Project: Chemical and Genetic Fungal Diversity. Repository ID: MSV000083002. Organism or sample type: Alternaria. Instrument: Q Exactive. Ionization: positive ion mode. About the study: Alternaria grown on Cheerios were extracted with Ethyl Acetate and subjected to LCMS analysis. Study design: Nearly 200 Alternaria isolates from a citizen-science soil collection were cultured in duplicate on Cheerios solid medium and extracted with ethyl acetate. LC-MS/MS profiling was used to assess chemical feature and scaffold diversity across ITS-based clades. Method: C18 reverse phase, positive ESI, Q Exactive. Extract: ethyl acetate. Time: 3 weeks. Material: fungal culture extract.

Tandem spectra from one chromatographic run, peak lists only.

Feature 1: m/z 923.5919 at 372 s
236.0890 1
271.1667 3
272.1692 1
461.1924 2
462.1924 1
477.2907 1
484.2660 19
485.2706 20
486.2786 3
764.5007 1
782.5131 2
783.5131 1
867.6018 1
877.5855 1
895.5955 4
896.5995 1
905.5810 1
923.5917 100

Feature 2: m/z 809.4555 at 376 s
62.9818 9
321.1792 82
322.1826 9
339.1895 2
362.2058 2
365.1688 100
366.1723 11

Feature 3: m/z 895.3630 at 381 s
296.0647 100
297.0692 11
452.2758 2
459.1766 38
460.1798 5

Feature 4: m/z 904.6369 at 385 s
161.1323 4
163.1479 3
170.1172 14
182.1175 3
214.1070 40
218.0782 7
234.0733 4
296.0646 3
316.2261 5
340.2263 6
358.2367 9
386.2679 3
388.2838 4
394.2731 8
412.2836 64
413.2868 9
430.2941 55
431.2975 8
450.2604 100
451.2638 20
468.2708 53
469.2747 11

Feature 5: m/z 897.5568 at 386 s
236.0888 9
257.1870 4
434.2654 7
450.2603 21
451.2632 3
452.2758 100
453.2791 14
468.2708 13
469.2740 2

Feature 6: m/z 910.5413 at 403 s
236.0889 9
257.1872 3
434.2657 7
450.2607 4
451.2637 3
452.2761 100
453.2795 13
482.2505 18

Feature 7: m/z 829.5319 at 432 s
299.1977 2
325.1767 100
326.1801 13
366.2031 4
426.2607 73
427.2638 12

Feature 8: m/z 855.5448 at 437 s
325.1766 23
326.1800 3
426.2606 17
427.2639 3
452.2760 100
453.2797 16
456.1675 4

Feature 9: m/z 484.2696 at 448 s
57.0701 3
69.0699 5
73.0283 6
81.0698 3
83.0853 3
89.0596 3
95.0853 3
100.1119 3
102.0912 4
123.1166 3
133.1009 3
138.0909 4
198.1123 3
255.1177 3
283.2623 7
285.1822 2
299.1610 3
313.1771 6
340.3200 17
357.1663 100
358.1695 10
466.2505 4

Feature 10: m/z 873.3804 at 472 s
83.0853 5
93.0698 4
107.0853 4
109.1011 4
117.0697 5
131.0854 4
135.0803 4
187.1479 9
202.0621 9
215.1791 4
243.2103 10
244.2178 17
274.0831 100
275.0902 47
285.0752 7
313.0699 39
314.0735 4
341.0646 17
355.0804 8
356.0878 10
557.2879 4
599.2986 4

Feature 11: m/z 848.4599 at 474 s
362.1037 5
363.1113 4
376.1190 3
419.1747 100
420.1779 13
421.1904 4
432.1792 2
433.1900 14
447.2058 7
489.2163 2
579.2994 26
580.3026 5
607.3307 28
608.3344 6
633.3458 93
634.3488 23
651.3563 58
652.3598 14
669.3672 7

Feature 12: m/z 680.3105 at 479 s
270.0411 7
288.0524 8
336.0753 11
364.0709 14
412.1559 37
421.1404 15
438.1435 32
440.1880 11
442.2028 9
447.1182 10
448.1268 13
453.1823 6
465.1310 100
466.1339 14
483.2051 12
485.2211 8
512.2083 7
609.2598 92
610.2636 20
637.2916 27
662.2971 10
680.3075 42

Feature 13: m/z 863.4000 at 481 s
364.0721 22
378.0495 48
378.1211 18
392.0654 47
424.1281 92
434.1120 100
438.1436 38
448.1275 63
451.1155 72
452.2755 20
465.1309 30
469.1906 16
591.2128 21
593.2301 23
595.2447 69
609.2602 20
623.2736 18
648.2836 77
662.3027 30
666.2947 89
667.2999 21
680.3077 29

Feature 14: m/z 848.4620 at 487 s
362.1040 4
363.1118 3
376.1199 7
392.0655 5
419.1747 100
420.1777 11
421.1894 3
424.1275 3
433.1902 23
434.1926 3
435.2068 9
447.2051 5
448.1284 5
449.1299 3
579.2994 16
580.3018 4
607.3311 11
633.3458 75
634.3488 18
651.3567 35
652.3607 7
669.3679 6

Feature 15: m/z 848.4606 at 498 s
362.1030 3
363.1115 2
419.1746 100
420.1778 13
421.1905 3
433.1901 11
447.2057 4
489.2166 2
579.2993 21
580.3025 5
607.3307 11
608.3337 3
633.3456 76
634.3488 20
651.3563 50
652.3593 13
669.3671 6

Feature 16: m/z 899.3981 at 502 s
364.0711 9
412.1568 33
421.1410 11
438.1431 22
440.1898 11
442.2044 9
448.1273 8
465.1310 72
466.1330 12
483.2046 8
485.2223 8
486.2579 11
487.2607 13
510.2755 8
609.2605 100
610.2635 22
637.2921 27
638.2931 8
680.3099 84
681.3127 20
880.5132 12
899.3931 10

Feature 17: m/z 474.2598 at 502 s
62.9819 7
77.9686 2
171.9977 2
173.0057 5
190.0835 6
198.9848 1
214.0811 3
229.0682 24
230.0718 1
241.0680 5
268.1277 2
273.0580 21
274.0606 1
402.2007 2
403.2079 3
404.2160 4
430.2319 5
432.1749 6
433.1782 3
434.2657 4
456.2473 7
474.2579 100

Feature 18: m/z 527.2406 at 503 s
226.0004 14
287.0292 100
296.0656 26
382.1306 17
397.1151 12
399.1310 12
400.1436 10
410.1247 15
412.1413 24
413.1490 52
414.1557 28
415.1639 86
416.1704 17
428.1352 13
448.1998 23
451.1506 12
454.1771 11
456.1908 33
457.1980 10
486.2142 47
504.2248 33
527.2406 37

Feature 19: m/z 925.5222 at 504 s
71.0854 3
99.0803 3
109.0282 2
135.0802 9
173.0056 2
173.0958 2
191.1063 8
229.0681 10
241.0679 3
273.0578 9
404.2160 2
430.2313 3
456.2477 4
474.2577 100
475.2608 15

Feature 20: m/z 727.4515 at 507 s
232.0701 2
233.0769 1
299.1973 17
300.2007 2
325.1765 13
326.1801 1
340.2226 1
343.1872 4
398.2062 1
407.2548 2
425.2652 4
493.2551 1
727.4517 100

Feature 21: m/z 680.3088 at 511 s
147.1166 8
270.0417 9
288.0521 9
336.0759 11
364.0709 15
391.0572 7
412.1560 37
421.1413 15
438.1435 31
440.1886 12
442.2034 10
447.1170 10
448.1270 12
465.1308 100
466.1336 14
483.2053 11
485.2225 8
609.2600 90
610.2631 21
637.2916 27
662.2996 9
680.3083 43

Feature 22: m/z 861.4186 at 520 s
100.1119 8
311.0439 10
336.0052 8
336.0753 23
364.0707 27
392.0654 58
392.1385 11
419.0888 11
420.0949 8
420.1349 8
438.1436 100
439.1467 13
448.1279 95
449.1320 18
465.1309 23
467.2105 11
476.1591 17
499.2007 13
607.2454 20
608.2505 7
621.2596 9
664.3148 19

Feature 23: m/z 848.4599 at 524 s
362.1039 7
363.1113 3
376.1192 2
409.1905 3
419.1747 57
420.1779 7
421.1897 4
433.1902 12
447.2056 8
579.2994 20
580.3019 4
607.3307 44
608.3344 12
633.3457 100
634.3490 27
651.3563 51
652.3599 12
669.3676 7

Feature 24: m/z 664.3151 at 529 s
100.1119 9
295.0735 8
311.0439 14
336.0755 28
363.0623 9
364.0709 31
392.0655 13
392.1389 13
405.0995 8
420.0960 15
438.1438 100
439.1462 12
439.2029 9
448.1280 21
465.1309 57
476.1594 16
495.2649 17
499.2009 19
551.3271 8
607.2454 35
608.2493 9
621.2599 11

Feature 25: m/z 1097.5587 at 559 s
184.0730 56
412.1559 55
438.1411 36
440.1881 23
448.1264 20
465.1306 99
483.2069 27
484.2129 31
502.2241 19
596.2516 47
607.2449 23
609.2590 90
623.2349 22
637.2902 29
650.3303 20
652.3134 41
662.2990 27
680.3086 100
681.3094 20
821.4155 27
839.4257 65
864.4302 20

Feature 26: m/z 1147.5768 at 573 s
236.0889 19
410.1399 12
412.1561 44
430.1682 14
465.1307 27
484.2133 28
501.2170 14
502.2242 17
525.2416 17
607.2433 12
609.2952 15
623.2380 20
697.3107 15
703.2986 24
720.3011 11
767.3689 25
839.4249 35
910.4757 27
928.4859 22
950.4670 45
951.4714 15
1147.5702 100

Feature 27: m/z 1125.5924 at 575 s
364.0705 13
412.1561 36
438.1417 30
440.1899 12
448.1244 14
465.1306 100
466.1336 18
483.2066 22
484.2139 27
501.2179 16
596.2522 13
607.2449 27
609.2576 57
610.2601 19
637.2886 19
662.2994 13
680.3088 63
681.3115 21
839.4235 20
892.4663 21
910.4749 33
928.4836 29

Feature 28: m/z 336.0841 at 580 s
67.0542 3
81.0699 5
83.0854 3
95.0855 5
109.1009 3
169.9743 5
187.9850 8
211.0009 11
215.9799 7
229.9589 100
230.9625 5
233.9902 12
238.9957 38
254.0317 3
257.0061 12
280.0219 11
290.0540 6
295.0577 28
296.0613 3
313.0684 52
314.0704 5
336.0845 67

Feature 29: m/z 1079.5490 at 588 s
184.0731 9
364.0716 7
412.1563 28
421.1400 9
438.1434 18
440.1890 8
448.1287 11
465.1310 65
466.1325 9
483.2068 12
484.2137 8
609.2599 89
610.2625 17
637.2921 26
662.2979 14
663.3049 10
680.3092 100
681.3138 29
708.3053 11
820.4077 9
864.4299 10
882.4427 15

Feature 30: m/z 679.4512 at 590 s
67.0542 2
69.0699 2
81.0697 3
85.0759 2
95.0853 2
109.1009 2
145.0968 10
299.1973 82
300.2008 8
325.1763 7
337.2726 4
340.2238 6
343.1869 57
344.1902 7
412.1558 4
438.1424 3
465.1309 10
609.2596 12
637.2912 4
679.4514 100

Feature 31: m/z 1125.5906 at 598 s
364.0716 18
412.1566 48
438.1426 43
440.1886 15
465.1308 100
466.1350 17
483.2054 23
484.2137 30
501.2163 20
502.2229 14
607.2445 28
609.2592 68
610.2622 20
637.2901 25
680.3089 68
681.3120 20
696.3038 40
839.4243 15
857.4339 15
910.4763 47
928.4859 68
929.4865 19

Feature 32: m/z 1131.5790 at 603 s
198.1120 8
410.1391 10
412.1560 48
430.1670 13
465.1302 20
483.2059 8
484.2131 53
485.2186 10
501.2163 18
502.2239 30
525.2403 21
609.2606 11
680.3079 8
697.3112 15
769.3832 16
841.4405 44
842.4442 10
869.4713 14
912.4916 100
913.4960 27
933.7089 9
1131.5804 89

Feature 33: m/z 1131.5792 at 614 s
412.1558 47
430.1666 16
453.1831 10
465.1304 21
483.2055 10
484.2133 50
485.2187 12
501.2166 20
502.2234 40
525.2404 29
607.2434 10
609.2584 19
697.3116 20
769.3846 21
823.4305 10
841.4409 50
842.4441 13
869.4724 15
912.4918 87
913.4944 26
934.4739 10
1131.5792 100

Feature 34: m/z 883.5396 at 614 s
258.0917 6
272.1066 3
400.2050 16
416.1990 6
418.2160 29
420.2306 4
441.2331 4
454.2524 11
472.2627 100
473.2660 14
526.3112 4
579.2994 12
593.3141 5
739.4240 11
793.4699 11
794.4720 4
811.4813 27
812.4855 8
847.5168 6
865.5273 25
866.5333 8
883.5375 59

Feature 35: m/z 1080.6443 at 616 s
362.1040 6
418.2159 11
419.1745 34
433.1901 20
447.2058 10
472.2628 44
489.2161 5
579.2993 83
580.3022 11
607.3307 8
633.3455 29
651.3563 100
652.3593 14
669.3680 5
793.4689 10
811.4813 10
847.5158 10
865.5266 40
866.5322 7
883.5376 46
884.5439 8
901.5482 5

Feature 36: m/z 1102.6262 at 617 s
400.2053 5
418.2156 8
419.1741 11
433.1900 7
454.2519 11
472.2626 43
473.2673 6
579.2991 35
580.3027 7
593.3151 8
607.3301 5
649.3393 5
651.3563 18
739.4233 22
740.4262 6
793.4694 5
811.4802 51
812.4839 14
865.5243 6
883.5372 79
884.5411 23
1102.6246 100

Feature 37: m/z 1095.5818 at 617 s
198.1123 72
398.1405 64
412.1575 64
416.1515 41
438.1411 29
451.1149 78
465.1310 100
469.1903 31
470.1971 31
483.2074 27
484.2131 35
487.2009 88
501.2183 38
595.2428 88
609.2593 84
637.2911 29
666.2939 71
680.3096 68
809.4118 28
827.4278 34
880.4647 87
898.4766 71

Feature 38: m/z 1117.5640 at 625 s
398.1403 13
412.1561 43
430.1668 14
451.1151 12
465.1305 11
470.1975 16
484.2132 49
488.2088 11
501.2167 18
502.2238 31
525.2401 25
595.2430 10
697.3113 11
755.3677 11
769.3840 12
827.4264 26
841.4410 29
898.4751 56
899.4778 15
912.4916 66
913.4935 16
1117.5637 100

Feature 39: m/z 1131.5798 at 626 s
236.0888 13
410.1394 12
412.1559 54
430.1666 18
465.1309 25
483.2066 12
484.2133 64
485.2193 12
501.2159 25
502.2234 44
525.2399 35
607.2436 12
609.2606 16
697.3110 21
769.3839 23
841.4403 51
842.4443 16
869.4722 17
912.4915 100
913.4945 33
934.4741 29
1131.5787 98

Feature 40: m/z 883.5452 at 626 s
119.0853 59
398.1408 7
400.2048 14
402.2206 6
412.1576 7
418.2158 23
427.2504 23
454.2526 16
470.1945 9
472.2625 100
473.2664 16
484.2143 7
526.3107 7
579.2990 20
593.3168 8
739.4239 20
740.4277 6
793.4690 8
811.4814 53
812.4840 17
865.5278 16
883.5376 100

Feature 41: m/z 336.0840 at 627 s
81.0696 2
95.0856 4
169.9739 7
187.9849 8
197.9690 2
211.0009 8
215.9796 3
229.9590 100
230.9626 3
233.9897 12
238.9958 43
254.0303 3
257.0060 12
272.0420 2
280.0222 13
290.0523 6
295.0580 24
296.0605 3
313.0689 50
314.0708 3
336.0847 72

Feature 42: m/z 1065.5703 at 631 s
309.2783 16
364.0716 13
412.1564 34
438.1419 35
440.1883 13
448.1269 15
465.1311 80
471.1679 15
483.2064 21
484.2146 17
596.2542 25
609.2584 90
610.2625 13
637.2864 28
650.3221 15
652.3159 18
662.2977 25
680.3095 100
681.3113 16
839.4245 17
850.4462 23
868.4631 30

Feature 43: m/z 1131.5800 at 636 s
410.1400 14
412.1559 71
413.1598 10
430.1664 21
440.1873 14
465.1306 25
483.2057 11
484.2132 75
485.2185 13
501.2162 24
502.2238 51
525.2399 24
607.2444 11
609.2615 15
697.3113 18
769.3841 21
841.4409 49
842.4442 15
869.4732 17
912.4915 100
913.4943 32
1131.5798 82

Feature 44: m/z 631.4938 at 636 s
57.0701 4
282.1608 2
306.1256 3
362.1871 15
418.2496 40
419.2526 7
474.3120 100
475.3153 19
530.3749 47
531.3787 12
586.4369 53
587.4409 15
631.4893 6

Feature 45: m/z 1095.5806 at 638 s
198.1121 82
398.1406 49
412.1577 55
416.1502 28
451.1141 60
465.1305 85
469.1880 29
470.1970 30
483.2073 25
484.2137 37
487.2002 62
501.2197 32
595.2432 95
609.2603 100
623.2745 28
637.2919 32
666.2947 68
680.3083 91
827.4272 37
880.4651 90
881.4671 30
898.4757 80

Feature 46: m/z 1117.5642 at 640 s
398.1399 29
412.1575 28
416.1519 9
451.1153 13
465.1301 9
470.1977 30
484.2139 29
487.2002 9
488.2082 21
502.2240 20
511.2250 14
525.2397 13
683.2963 17
755.3689 22
809.4129 9
827.4263 47
828.4305 15
855.4587 19
880.4647 9
898.4754 100
899.4789 30
1117.5637 65

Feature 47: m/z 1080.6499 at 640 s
418.2154 10
419.1744 29
433.1902 15
447.2062 8
472.2628 45
473.2675 6
489.2164 5
579.2993 72
580.3021 14
607.3314 7
633.3455 27
634.3499 6
651.3564 100
652.3596 22
669.3673 6
793.4708 10
811.4795 10
847.5152 11
865.5271 44
866.5314 14
883.5372 46
884.5407 15

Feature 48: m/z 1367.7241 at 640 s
236.0891 9
380.2184 8
412.1559 12
430.1667 4
434.2650 3
465.1293 4
484.2128 14
502.2244 7
524.2055 3
525.2405 7
697.3111 4
769.3855 5
841.4388 6
877.4041 4
912.4923 4
921.4282 9
935.4822 9
938.4351 4
951.4757 6
952.4791 3
1349.7163 5
1367.7247 100

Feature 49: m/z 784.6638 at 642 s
69.0699 2
83.0853 2
95.0854 2
184.0731 23
309.2783 100
310.2816 13

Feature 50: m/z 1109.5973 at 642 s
412.1562 54
430.1667 23
438.1421 18
440.1886 14
465.1308 90
483.2056 25
484.2130 31
501.2166 60
502.2235 18
525.2408 12
609.2593 95
610.2627 17
637.2912 26
662.2991 13
680.3091 100
681.3109 21
823.4330 14
841.4418 21
894.4803 44
895.4839 14
912.4922 52
913.4958 17

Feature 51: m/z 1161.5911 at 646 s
162.0161 3
394.1977 17
395.2010 3
412.1557 10
430.1671 4
450.2603 100
451.2639 14
465.1300 3
484.2143 11
501.2167 5
502.2237 8
525.2402 7
697.3143 4
767.3661 4
839.4230 8
841.4409 7
871.4524 4
912.4916 19
913.4957 6
942.5006 22
943.5036 7
952.4820 3

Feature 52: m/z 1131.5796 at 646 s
410.1396 10
412.1558 46
430.1662 14
440.1869 9
465.1307 18
483.2055 9
484.2131 52
485.2187 11
501.2165 20
502.2236 34
525.2397 26
607.2446 8
609.2593 13
697.3112 17
769.3837 18
841.4406 46
842.4445 13
869.4727 15
894.4808 8
912.4913 100
913.4946 32
1131.5796 83

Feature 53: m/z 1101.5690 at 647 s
236.0891 8
412.1563 21
451.1165 8
454.2044 7
465.1310 10
484.2162 12
502.2246 10
582.2374 12
595.2847 17
609.2579 10
636.3094 9
638.2975 8
703.3003 10
811.4307 38
812.4366 9
825.4103 10
839.4579 9
864.4716 12
882.4810 74
883.4843 16
904.4687 8
1101.5671 100

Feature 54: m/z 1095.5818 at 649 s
198.1121 47
398.1401 23
412.1562 70
424.1262 18
430.1678 30
440.1909 20
451.1151 81
465.1313 47
483.2066 29
484.2136 35
501.2171 74
502.2243 26
595.2443 100
596.2482 24
609.2587 43
623.2754 33
666.2945 85
680.3092 39
880.4676 36
894.4816 37
898.4789 36
912.4924 36

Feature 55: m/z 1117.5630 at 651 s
398.1398 17
410.1426 13
412.1560 56
430.1674 19
465.1310 12
470.1982 17
483.2085 13
484.2132 64
485.2209 13
501.2165 23
502.2242 43
525.2405 31
697.3149 14
769.3850 17
827.4293 29
841.4412 38
869.4680 15
898.4756 67
899.4771 18
912.4920 100
913.4933 30
1117.5665 88

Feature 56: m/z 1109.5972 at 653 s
412.1558 62
430.1667 28
438.1411 16
440.1888 16
465.1310 77
483.2055 29
484.2130 35
485.2216 13
501.2163 62
502.2225 24
525.2391 18
609.2590 100
610.2617 22
637.2910 31
662.2996 13
680.3087 76
681.3115 19
841.4401 22
894.4803 46
895.4822 14
912.4915 50
913.4941 13

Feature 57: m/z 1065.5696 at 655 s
412.1558 36
438.1407 20
440.1889 18
448.1268 15
465.1306 72
471.1672 17
483.2067 21
484.2138 20
596.2518 36
607.2444 18
609.2584 86
610.2594 14
637.2886 33
650.3238 20
652.3150 31
662.2997 22
680.3094 100
681.3102 15
797.4096 14
839.4258 20
850.4467 19
868.4644 38

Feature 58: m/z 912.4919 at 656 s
410.1399 24
412.1560 93
412.2805 14
413.1601 14
430.1665 45
440.1884 14
465.1312 14
483.2060 24
484.2133 100
485.2196 19
501.2162 83
502.2232 82
525.2402 32
609.2971 14
679.3011 14
697.3116 23
769.3845 18
841.4410 78
842.4448 25
869.4734 27
894.4813 16
912.4918 93

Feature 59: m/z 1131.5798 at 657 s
410.1402 11
412.1557 48
430.1665 16
440.1875 9
465.1308 15
483.2061 8
484.2130 57
485.2189 11
501.2164 21
502.2236 39
525.2399 30
607.2445 9
609.2792 8
697.3113 18
769.3839 19
823.4310 9
841.4407 44
842.4442 12
869.4726 15
912.4914 100
913.4941 28
1131.5795 50

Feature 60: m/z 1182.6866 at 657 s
412.1558 41
430.1671 18
465.1310 22
483.2035 11
484.2141 38
485.2197 8
501.2164 33
502.2247 22
525.2407 17
609.2590 32
637.2891 12
680.3069 26
697.3108 10
769.3782 12
823.4234 10
841.4412 31
842.4373 8
869.4675 10
894.4861 22
895.4804 10
912.4914 100
913.4955 30
